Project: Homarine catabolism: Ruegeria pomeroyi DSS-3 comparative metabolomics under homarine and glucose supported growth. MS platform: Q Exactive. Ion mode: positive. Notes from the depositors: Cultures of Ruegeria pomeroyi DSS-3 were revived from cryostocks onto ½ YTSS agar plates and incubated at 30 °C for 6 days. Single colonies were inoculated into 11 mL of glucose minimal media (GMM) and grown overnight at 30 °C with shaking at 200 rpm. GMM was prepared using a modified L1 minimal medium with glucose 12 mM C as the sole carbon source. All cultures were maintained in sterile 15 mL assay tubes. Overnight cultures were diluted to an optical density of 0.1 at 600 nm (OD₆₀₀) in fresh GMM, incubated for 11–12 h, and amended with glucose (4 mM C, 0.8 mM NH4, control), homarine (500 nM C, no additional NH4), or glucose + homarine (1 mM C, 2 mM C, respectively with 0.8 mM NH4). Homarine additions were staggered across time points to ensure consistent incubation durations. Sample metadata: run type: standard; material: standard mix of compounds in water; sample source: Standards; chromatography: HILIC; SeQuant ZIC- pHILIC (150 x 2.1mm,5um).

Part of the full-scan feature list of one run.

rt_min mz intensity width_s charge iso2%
12.52 253.9555 4.5e4 9 - -
12.52 214.9692 2.6e4 20 - -
12.52 201.0390 2.6e4 19 - -
12.52 169.0459 2.5e4 31 - -
12.52 128.1072 2.3e4 41 - -
12.52 420.3314 2.1e4 13 - -
12.52 256.1656 2.0e4 53 - -
12.52 203.0068 1.9e4 18 - -
12.52 223.0208 1.9e4 9 - -
12.53 255.9831 3.8e4 18 - -
12.53 107.0707 3.2e4 17 - -
12.53 312.9800 3.1e4 19 - -
12.53 188.0318 2.4e4 11 - -
12.53 151.1311 2.1e4 18 - -
12.55 141.0004 5.2e4 6 - -
12.55 284.9879 2.4e4 7 - -
12.55 112.0761 2.3e4 108 - -
12.56 162.0087 6.2e4 69 - -
12.56 261.0516 5.7e4 16 - -
12.56 60.0674 4.4e4 21 - -
12.56 146.5776 3.6e4 18 - -
12.56 145.6596 3.5e4 19 - -
12.56 162.9291 2.7e4 18 - -
12.56 241.0654 2.7e4 14 - -
12.56 137.9804 2.4e4 18 - -
12.58 94.5471 4.4e4 13 - -
12.58 165.0639 3.7e4 72 - -
12.58 230.0423 3.1e4 16 - -
12.58 212.0740 2.0e4 18 - -
12.59 86.0970 7.5e4 12 - -
12.59 349.0551 6.3e4 31 - -
12.59 104.1074 6.3e4 28 - -
12.59 60.0816 5.0e4 20 - -
12.59 240.0731 3.8e4 11 - -
12.59 203.9558 2.9e4 62 - -
12.59 199.1694 2.3e4 32 - -
12.61 151.0353 1.5e5 140 - -
12.61 113.1077 6.2e4 78 - -
12.61 302.0654 4.8e4 14 - -
12.61 259.0083 3.7e4 27 - -
12.61 198.1854 3.3e4 24 - -
12.61 314.9976 3.0e4 12 - -
12.61 111.0668 2.5e4 17 - -
12.61 299.9429 2.0e4 30 - -
12.61 123.9353 1.9e4 18 - -
12.62 223.9866 3.7e4 25 - -
12.62 146.0849 3.5e4 12 - -
12.62 274.2740 3.2e4 11 - -
12.62 240.1424 2.8e4 14 - -
12.62 142.0544 2.7e4 29 - -
12.62 69.0455 2.7e4 6 - -
12.62 95.0496 2.6e4 22 - -
12.62 171.1379 2.5e4 7 - -
12.62 195.1227 2.2e4 23 - -
12.64 67.0424 3.8e4 16 - -
12.64 161.1285 3.0e4 13 - -
12.64 245.9685 2.6e4 16 - -
12.64 113.0461 2.3e4 14 - -
12.64 84.0120 2.2e4 35 - -
12.65 136.0618 1.1e5 98 - -
12.65 405.0853 9.6e4 13 1 -
12.65 141.0003 6.0e4 8 - -
12.65 387.0870 4.1e4 12 - -
12.65 263.0986 3.4e4 8 - -
12.65 552.0892 3.3e4 10 - -
12.65 226.7540 2.9e4 26 - -
12.67 94.5458 5.1e4 13 - -
12.67 427.0672 3.4e4 10 - -
12.67 63.0642 3.1e4 29 - -
12.67 227.0183 2.3e4 24 - -
12.67 421.0617 2.1e4 10 - -
12.67 311.9951 2.1e4 8 - -
12.67 228.2321 2.1e4 10 - -
12.68 137.1155 3.4e4 23 - -
12.68 179.9969 2.6e4 51 - -
12.68 66.0346 2.4e4 39 - -
12.68 261.1210 2.4e4 11 - -
12.68 449.0881 2.1e4 12 - -
12.72 422.0967 5.2e4 12 - -
12.72 574.0707 3.2e4 8 - -
12.72 256.2635 3.1e4 34 - -
12.72 240.9983 2.5e4 82 - -
12.72 328.9772 2.3e4 34 - -
12.73 381.0794 8.3e4 10 - -
12.73 234.1852 2.2e4 96 - -
12.75 106.0867 9.3e4 185 - -
12.75 150.0774 2.6e4 20 - -
12.75 471.9875 2.3e4 19 - -
12.75 575.0022 2.2e4 25 - -
12.75 151.1311 2.1e4 17 - -
12.75 230.0425 2.1e4 11 - -
12.76 294.0222 3.7e4 17 - -
12.76 270.1481 2.8e4 16 - -
12.76 148.0969 2.0e4 6 - -
12.78 91.0296 6.2e4 26 - -
12.78 115.0869 1.9e4 7 - -
12.79 468.0168 2.5e4 16 - -
12.81 213.0159 7.3e4 14 - -
12.81 164.0070 1.9e4 80 - -
12.81 509.0433 1.9e4 15 - -
12.82 492.0345 4.4e4 25 - -
12.82 60.0674 3.9e4 7 - -
12.82 450.0055 2.8e4 15 - -
12.82 316.0043 2.6e4 16 - -
12.82 120.0908 2.1e4 61 - -
12.82 104.0374 2.0e4 5 - -
12.84 141.0004 6.1e4 6 - -
12.86 283.0190 1.2e5 17 - -
12.86 253.0084 7.1e4 17 - -
12.86 116.0111 5.6e4 16 - -
12.86 231.0265 4.0e4 14 - -
12.86 73.5325 3.1e4 56 - -
12.87 248.0530 5.7e4 17 - -
12.87 324.0330 5.1e4 16 - -
12.87 493.0315 2.7e4 22 - -
12.87 470.0031 2.5e4 14 - -
12.87 274.9904 2.2e4 14 - -
12.87 262.0405 1.8e4 10 - -
12.89 256.2272 1.9e4 10 - -
12.90 176.9616 2.6e4 13 - -
12.92 140.0108 9.1e4 18 - -
12.92 365.0596 7.1e4 14 - -
12.92 305.0010 3.8e4 14 - -
12.92 344.9808 2.4e4 14 - -
12.92 225.0155 1.8e4 16 - -
12.93 322.9990 4.0e4 15 - -
12.93 180.0867 3.3e4 18 - -
12.93 60.0673 3.3e4 6 - -
12.93 364.0253 2.2e4 15 - -
12.93 381.0371 1.8e4 12 - -
12.95 267.9765 2.6e4 45 - -
12.95 360.9962 1.8e4 14 - -
12.98 94.5461 5.0e4 19 - -
13.00 222.0574 1.8e4 39 - -
13.01 91.0296 5.2e4 165 - -
13.01 288.9964 3.6e4 32 - -
13.01 437.9966 2.3e4 29 - -
13.03 308.0285 6.0e4 26 - -
13.03 95.0493 1.8e4 6 - -
13.04 163.0329 1.1e5 123 - -
13.04 199.0061 2.8e4 50 - -
13.04 223.0209 2.2e4 42 - -
13.04 330.0105 2.2e4 15 - -
13.04 202.9178 1.9e4 25 - -
13.06 183.0285 8.7e4 101 - -
13.06 105.0428 7.1e4 27 - -
13.06 60.0674 4.0e4 9 - -
13.06 140.0045 2.0e4 7 - -
13.08 245.9687 1.9e4 37 - -
13.09 237.9874 6.2e4 43 - -
13.09 94.5458 5.2e4 17 - -
13.09 78.9563 1.9e4 55 - -
13.11 221.0234 6.4e4 93 - -
13.11 225.0209 6.4e4 99 - -
13.11 161.9989 3.5e4 58 - -
13.11 237.0010 3.4e4 20 - -
13.11 123.0073 3.2e4 96 - -
13.11 261.9462 2.4e4 28 - -
13.11 96.9578 2.4e4 63 - -
13.11 253.9650 2.3e4 21 - -
13.12 239.0215 4.6e4 44 - -
13.12 165.0305 2.2e4 79 - -
13.14 186.9441 8.7e4 33 1 18
13.14 219.9894 6.0e4 42 1 -
13.14 311.9662 2.1e4 6 - -
13.14 299.9428 1.8e4 29 - -
13.15 120.9725 1.0e5 83 - -
13.15 239.9643 2.0e4 30 - -
13.17 95.0495 2.2e4 10 - -
13.17 244.9347 2.2e4 44 - -
13.17 303.9591 1.9e4 28 - -
13.19 124.0040 3.5e4 100 - -
13.19 275.0911 2.0e4 76 - -
13.20 240.0223 2.2e4 10 - -
13.20 111.0808 2.1e4 42 - -
13.22 239.9849 2.7e4 29 - -
13.24 147.9838 1.9e4 46 - -
13.24 152.0819 1.8e4 23 - -
13.25 141.0004 5.7e4 27 - -
13.25 694.9832 2.6e4 12 - -
13.27 212.1435 2.3e4 55 - -
13.27 286.0706 2.3e4 40 - -
13.28 589.0319 1.1e5 14 1 26
13.28 112.0622 2.9e4 8 - -
13.28 448.0514 2.3e4 12 - -
13.30 589.0425 9.4e4 15 - -
13.30 611.0142 5.6e4 14 1 25
13.30 140.0213 5.5e4 94 - -
13.30 714.0279 2.0e4 11 - -
13.32 605.0120 2.4e4 15 - -
13.33 422.0360 1.3e5 13 - -
13.33 94.5461 4.9e4 19 - -
13.33 567.0626 4.9e4 14 - -
13.33 124.0871 3.1e4 33 - -
13.33 95.0496 2.6e4 15 - -
13.33 167.1068 2.1e4 52 - -
13.35 142.1228 1.9e4 60 - -
13.38 415.9125 2.8e4 20 - -
13.38 245.0568 2.2e4 36 - -
13.39 314.9664 5.4e4 25 - -
